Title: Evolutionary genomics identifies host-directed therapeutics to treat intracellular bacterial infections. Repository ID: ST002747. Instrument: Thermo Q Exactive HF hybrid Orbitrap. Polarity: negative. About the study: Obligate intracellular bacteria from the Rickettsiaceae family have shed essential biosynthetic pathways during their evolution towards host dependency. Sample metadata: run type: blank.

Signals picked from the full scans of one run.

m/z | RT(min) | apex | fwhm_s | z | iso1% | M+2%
418.0400 | 1.09 | 6.6e4 | 2 | - | - | -
257.2123 | 1.09 | 6.0e4 | 6 | - | - | -
326.9889 | 1.09 | 5.9e4 | 14 | - | - | -
79.9560 | 1.09 | 5.6e4 | 3 | - | - | -
301.0117 | 1.09 | 5.0e4 | 14 | - | - | -
223.0645 | 1.09 | 4.8e4 | 3 | - | - | -
124.0403 | 1.09 | 4.6e4 | 15 | - | - | -
210.8673 | 1.10 | 5.8e5 | 2 | - | - | -
220.8141 | 1.10 | 4.4e5 | 2 | - | - | -
218.8172 | 1.10 | 4.1e5 | 2 | - | - | -
206.8545 | 1.10 | 4.0e5 | 1 | - | - | -
329.1525 | 1.10 | 2.7e5 | 2 | - | - | -
236.1053 | 1.10 | 2.6e5 | 2 | - | - | -
221.1545 | 1.10 | 2.4e5 | 2 | - | - | -
212.8642 | 1.10 | 2.2e5 | 2 | - | - | -
407.1688 | 1.10 | 2.1e5 | 2 | - | - | -
278.8283 | 1.10 | 1.8e5 | 2 | - | - | -
187.8422 | 1.10 | 1.7e5 | 2 | - | - | -
280.8254 | 1.10 | 1.7e5 | 2 | - | - | -
257.1394 | 1.10 | 1.3e5 | 2 | - | - | -
181.8529 | 1.10 | 9.6e4 | 2 | - | - | -
393.1005 | 1.10 | 9.3e4 | 2 | - | - | -
220.1465 | 1.10 | 9.1e4 | 3 | - | - | -
247.0006 | 1.10 | 8.9e4 | 15 | - | - | -
454.0175 | 1.10 | 8.6e4 | 2 | - | - | -
416.3379 | 1.10 | 8.6e4 | 2 | - | - | -
405.0167 | 1.10 | 8.2e4 | 5 | - | - | -
431.1840 | 1.10 | 8.2e4 | 2 | - | - | -
193.8154 | 1.10 | 8.0e4 | 6 | - | - | -
243.9777 | 1.10 | 7.7e4 | 2 | - | - | -
215.0925 | 1.10 | 6.5e4 | 2 | - | - | -
283.0012 | 1.10 | 6.0e4 | 13 | - | - | -
368.9992 | 1.10 | 5.9e4 | 14 | - | - | -
182.8744 | 1.10 | 5.7e4 | 2 | - | - | -
465.3045 | 1.11 | 4.0e5 | 2 | 1 | 27 | -
171.1026 | 1.11 | 2.8e5 | 3 | - | - | -
150.0018 | 1.11 | 2.3e5 | 2 | - | - | -
144.9234 | 1.11 | 2.3e5 | 18 | - | - | -
121.9130 | 1.11 | 1.5e5 | 3 | - | - | -
222.8112 | 1.11 | 1.3e5 | 2 | - | - | -
356.1714 | 1.11 | 1.3e5 | 2 | - | - | -
193.8770 | 1.11 | 1.1e5 | 2 | - | - | -
203.9059 | 1.11 | 8.2e4 | 2 | - | - | -
331.1496 | 1.11 | 8.1e4 | 2 | - | - | -
407.2078 | 1.11 | 6.1e4 | 2 | - | - | -
199.9870 | 1.11 | 5.9e4 | 3 | - | - | -
289.1292 | 1.11 | 5.2e4 | 2 | - | - | -
123.9112 | 1.11 | 5.2e4 | 2 | - | - | -
253.8266 | 1.11 | 5.1e4 | 6 | - | - | -
311.1689 | 1.12 | 6.3e5 | 5 | 1 | 18 | -
317.0329 | 1.12 | 8.7e4 | 2 | - | - | -
100.9336 | 1.12 | 2.8e5 | 19 | - | - | -
367.2159 | 1.12 | 1.8e5 | 2 | - | - | -
299.1975 | 1.12 | 1.4e5 | 2 | - | - | -
313.2385 | 1.12 | 1.1e5 | 3 | - | - | -
243.1966 | 1.12 | 9.2e4 | 4 | - | - | -
375.2420 | 1.13 | 6.6e5 | 2 | 1 | 20 | 27
402.2609 | 1.13 | 5.4e5 | 2 | 1 | 21 | -
116.9285 | 1.13 | 2.8e5 | 15 | - | - | -
194.9885 | 1.13 | 2.2e5 | 8 | - | - | -
187.1339 | 1.13 | 1.9e5 | 3 | - | - | -
241.0105 | 1.13 | 1.7e5 | 15 | - | - | -
453.2584 | 1.13 | 1.5e5 | 2 | - | - | -
485.1958 | 1.13 | 1.4e5 | 2 | - | - | -
229.1808 | 1.13 | 1.2e5 | 3 | - | - | -
157.0869 | 1.13 | 1.1e5 | 3 | - | - | -
169.0870 | 1.13 | 1.1e5 | 15 | - | - | -
211.0975 | 1.13 | 1.1e5 | 2 | - | - | -
237.1167 | 1.13 | 1.0e5 | 2 | - | - | -
122.0247 | 1.13 | 9.6e4 | 15 | - | - | -
213.1132 | 1.13 | 8.9e4 | 5 | - | - | -
156.0494 | 1.13 | 8.8e4 | 2 | - | - | -
173.9261 | 1.13 | 8.6e4 | 14 | - | - | -
84.8168 | 1.13 | 8.1e4 | 2 | - | - | -
84.8184 | 1.13 | 7.1e4 | 2 | - | - | -
91.0077 | 1.13 | 6.3e4 | 3 | - | - | -
229.1445 | 1.14 | 4.4e5 | 2 | - | - | -
426.9679 | 1.14 | 3.8e5 | 2 | - | - | -
213.0153 | 1.14 | 3.3e5 | 2 | - | - | -
499.1310 | 1.14 | 7.7e4 | 2 | - | - | -
345.1469 | 1.14 | 7.3e4 | 3 | - | - | -
183.1025 | 1.14 | 6.9e4 | 4 | - | - | -
250.9949 | 1.14 | 6.5e4 | 15 | - | - | -
257.1031 | 1.14 | 6.4e4 | 5 | - | - | -
157.1232 | 1.14 | 5.5e4 | 2 | - | - | -
297.1530 | 1.14 | 3.0e5 | 3 | 1 | 19 | -
91.0203 | 1.14 | 1.8e5 | 3 | - | - | -
425.2580 | 1.15 | 5.0e5 | 2 | 1 | 21 | -
117.0191 | 1.15 | 9.4e4 | 15 | - | - | -
91.0003 | 1.15 | 8.2e4 | 2 | - | - | -
149.0243 | 1.15 | 4.7e4 | 2 | - | - | -
199.0974 | 1.16 | 3.1e5 | 2 | - | - | -
197.0819 | 1.16 | 3.0e5 | 2 | - | - | -
215.1652 | 1.16 | 1.9e5 | 3 | - | - | -
163.0400 | 1.16 | 1.3e5 | 2 | - | - | -
201.1496 | 1.16 | 1.3e5 | 3 | - | - | -
120.0566 | 1.16 | 8.0e4 | 2 | - | - | -
143.0713 | 1.16 | 8.0e4 | 9 | - | - | -
299.2227 | 1.16 | 7.7e4 | 2 | - | - | -
315.8334 | 1.16 | 7.5e4 | 9 | - | - | -
191.0136 | 1.16 | 6.4e4 | 14 | - | - | -
331.8068 | 1.16 | 5.9e4 | 8 | - | - | -
127.0148 | 1.16 | 5.9e4 | 7 | - | - | -
241.1081 | 1.16 | 5.4e4 | 6 | - | - | -
160.8791 | 1.16 | 4.9e4 | 12 | - | - | -
317.1605 | 1.16 | 4.8e4 | 3 | - | - | -
371.0149 | 1.16 | 4.8e4 | 15 | - | - | -
136.9097 | 1.16 | 2.2e5 | 9 | - | - | -
411.2422 | 1.16 | 1.1e5 | 2 | - | - | -
273.1346 | 1.16 | 1.0e5 | 2 | - | - | -
106.0411 | 1.16 | 9.3e4 | 2 | - | - | -
259.1187 | 1.16 | 6.7e4 | 2 | - | - | -
112.9630 | 1.16 | 6.1e4 | 11 | - | - | -
210.0408 | 1.16 | 5.6e4 | 2 | - | - | -
364.8740 | 1.16 | 5.2e4 | 9 | - | - | -
152.0352 | 1.16 | 4.7e4 | 3 | - | - | -
222.9836 | 1.17 | 5.8e4 | 3 | - | - | -
285.2072 | 1.18 | 1.0e5 | 5 | - | - | -
92.9199 | 1.18 | 6.6e4 | 8 | - | - | -
229.0727 | 1.18 | 5.0e4 | 7 | - | - | -
92.0254 | 1.18 | 4.6e4 | 2 | - | - | -
172.8678 | 1.19 | 1.7e5 | 9 | - | - | -
197.8897 | 1.19 | 1.2e5 | 10 | - | - | -
371.2439 | 1.19 | 1.2e5 | 2 | - | - | -
141.0557 | 1.19 | 1.1e5 | 4 | - | - | -
180.0563 | 1.19 | 1.0e5 | 3 | - | - | -
143.8650 | 1.19 | 9.8e4 | 15 | - | - | -
128.8780 | 1.19 | 9.1e4 | 10 | - | - | -
543.1571 | 1.19 | 6.8e4 | 2 | - | - | -
305.0635 | 1.19 | 6.7e4 | 2 | - | - | -
159.1026 | 1.19 | 4.6e5 | 2 | 1 | 8 | -
214.8800 | 1.19 | 3.5e5 | 14 | - | - | -
173.0818 | 1.19 | 3.4e5 | 2 | - | - | -
349.8672 | 1.19 | 3.1e5 | 10 | 1 | 18 | 11
170.8708 | 1.19 | 3.0e5 | 8 | - | - | -
136.8630 | 1.19 | 2.9e5 | 8 | - | - | -
469.2843 | 1.19 | 2.3e5 | 2 | 1 | 30 | -
215.1288 | 1.19 | 2.2e5 | 2 | - | - | -
91.0193 | 1.19 | 2.2e5 | 13 | - | - | -
386.8413 | 1.19 | 1.9e5 | 6 | - | - | -
207.9186 | 1.19 | 1.8e5 | 8 | - | - | -
141.8679 | 1.19 | 1.7e5 | 15 | - | - | -
126.8808 | 1.19 | 1.6e5 | 8 | - | - | -
258.0289 | 1.19 | 1.3e5 | 2 | - | - | -
209.0854 | 1.19 | 1.2e5 | 2 | - | - | -
185.8656 | 1.19 | 1.2e5 | 15 | - | - | -
216.8770 | 1.19 | 1.2e5 | 10 | - | - | -
168.0301 | 1.19 | 1.0e5 | 2 | - | - | -
145.1061 | 1.19 | 9.0e4 | 3 | - | - | -
98.0247 | 1.19 | 8.9e4 | 3 | - | - | -
128.9969 | 1.19 | 8.8e4 | 14 | - | - | -
340.8372 | 1.19 | 8.6e4 | 9 | - | - | -
190.9748 | 1.19 | 7.4e4 | 5 | - | - | -
376.8127 | 1.19 | 7.3e4 | 7 | - | - | -
339.0084 | 1.19 | 6.6e4 | 14 | - | - | -
101.0608 | 1.19 | 6.1e4 | 2 | - | - | -
317.8303 | 1.19 | 6.0e4 | 12 | - | - | -
231.9946 | 1.19 | 6.0e4 | 5 | - | - | -
100.0040 | 1.19 | 5.6e4 | 16 | - | - | -
145.0506 | 1.19 | 4.7e4 | 12 | - | - | -
185.0819 | 1.20 | 4.6e5 | 3 | 1 | 10 | -
271.1916 | 1.20 | 1.9e5 | 2 | - | - | -
159.0074 | 1.20 | 1.3e5 | 6 | - | - | -
190.9780 | 1.20 | 9.1e4 | 6 | - | - | -
198.0230 | 1.20 | 6.9e4 | 2 | - | - | -
155.0713 | 1.20 | 6.3e4 | 5 | - | - | -
334.8636 | 1.20 | 6.1e4 | 9 | - | - | -
88.0040 | 1.20 | 5.9e4 | 16 | - | - | -
300.9920 | 1.20 | 5.1e4 | 14 | - | - | -
308.8639 | 1.20 | 4.6e4 | 8 | - | - | -
195.1390 | 1.21 | 4.0e5 | 2 | - | - | -
129.0557 | 1.21 | 2.5e5 | 11 | - | - | -
365.0029 | 1.21 | 7.2e4 | 3 | - | - | -
209.0126 | 1.21 | 7.0e4 | 3 | - | - | -
274.9861 | 1.21 | 7.0e4 | 2 | - | - | -
126.0559 | 1.21 | 4.8e4 | 3 | - | - | -
328.8282 | 1.21 | 4.6e4 | 8 | - | - | -
162.9028 | 1.21 | 4.0e5 | 2 | - | - | -
164.8999 | 1.21 | 2.9e5 | 2 | - | - | -
343.2127 | 1.21 | 2.6e5 | 2 | - | - | -
257.1759 | 1.21 | 2.1e5 | 2 | - | - | -
191.8551 | 1.21 | 1.8e5 | 15 | - | - | -
353.2158 | 1.21 | 1.4e5 | 5 | 1 | 24 | -
257.1395 | 1.21 | 1.4e5 | 2 | - | - | -
182.9884 | 1.21 | 7.3e4 | 14 | - | - | -
219.8454 | 1.21 | 6.7e4 | 14 | - | - | -
377.9459 | 1.21 | 6.4e4 | 2 | - | - | -
244.0133 | 1.21 | 4.8e4 | 4 | - | - | -
289.1294 | 1.21 | 4.7e4 | 2 | - | - | -
331.1400 | 1.21 | 4.6e4 | 3 | - | - | -
225.0170 | 1.22 | 6.4e5 | 2 | - | - | -
336.8589 | 1.22 | 4.5e5 | 9 | 1 | 9 | 20
279.1272 | 1.22 | 2.6e5 | 2 | - | - | -
146.9874 | 1.22 | 2.4e5 | 2 | - | - | -
127.0764 | 1.22 | 2.2e5 | 3 | - | - | -
201.0769 | 1.22 | 7.1e4 | 3 | - | - | -
307.8560 | 1.22 | 6.2e4 | 9 | - | - | -
273.0432 | 1.22 | 5.7e4 | 2 | - | - | -
187.1339 | 1.23 | 2.8e5 | 4 | - | - | -
231.1237 | 1.23 | 1.2e5 | 2 | - | - | -
